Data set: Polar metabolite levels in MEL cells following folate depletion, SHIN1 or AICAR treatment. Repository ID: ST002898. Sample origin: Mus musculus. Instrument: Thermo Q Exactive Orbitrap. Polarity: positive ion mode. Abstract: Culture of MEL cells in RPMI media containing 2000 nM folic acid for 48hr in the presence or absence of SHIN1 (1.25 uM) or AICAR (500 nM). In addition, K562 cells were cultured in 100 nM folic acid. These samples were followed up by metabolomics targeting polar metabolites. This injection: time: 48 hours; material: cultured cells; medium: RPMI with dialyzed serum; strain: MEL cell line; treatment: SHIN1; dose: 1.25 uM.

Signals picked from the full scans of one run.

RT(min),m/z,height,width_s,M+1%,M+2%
4.73,422.023,2.9e5,23,-,-
4.73,412.109,2.9e5,37,-,-
4.73,285.072,2.7e5,21,-,-
4.73,318.049,2.5e5,12,-,-
4.73,161.045,2.5e5,20,-,-
4.73,137.071,2.1e5,10,-,-
4.73,223.045,2.1e5,9,-,-
4.75,396.114,1.7e6,84,17,15
4.75,215.139,1.6e6,24,-,-
4.75,450.142,1.4e6,17,19,2
4.75,474.055,1.2e6,17,-,-
4.75,366.103,1.0e6,20,-,-
4.75,336.093,7.7e5,28,-,-
4.75,202.108,6.0e5,27,-,-
4.75,193.084,5.8e5,17,-,-
4.75,303.082,5.4e5,22,24,-
4.75,242.158,4.3e5,23,-,-
4.75,176.105,4.3e5,9,-,-
4.75,386.038,4.2e5,14,-,-
4.75,240.059,4.0e5,11,-,-
4.75,436.109,3.8e5,10,-,-
4.75,209.053,3.7e5,14,-,-
4.75,237.087,3.4e5,14,-,-
4.75,145.061,2.8e5,16,-,-
4.75,309.127,2.4e5,26,-,-
4.75,468.116,2.4e5,14,-,-
4.75,241.069,2.3e5,7,-,-
4.75,467.169,2.2e5,13,-,-
4.78,378.084,1.5e6,26,-,-
4.78,497.033,1.2e6,26,19,-
4.78,431.110,1.1e6,20,-,-
4.78,359.059,1.0e6,40,-,-
4.78,476.054,7.7e5,18,32,-
4.78,323.082,4.8e5,16,-,-
4.78,133.050,3.5e5,21,-,-
4.78,574.068,3.4e5,23,-,-
4.78,154.098,3.0e5,19,-,-
4.78,184.097,2.6e5,14,-,-
4.78,513.007,2.5e5,26,-,-
4.78,160.598,2.4e5,13,-,-
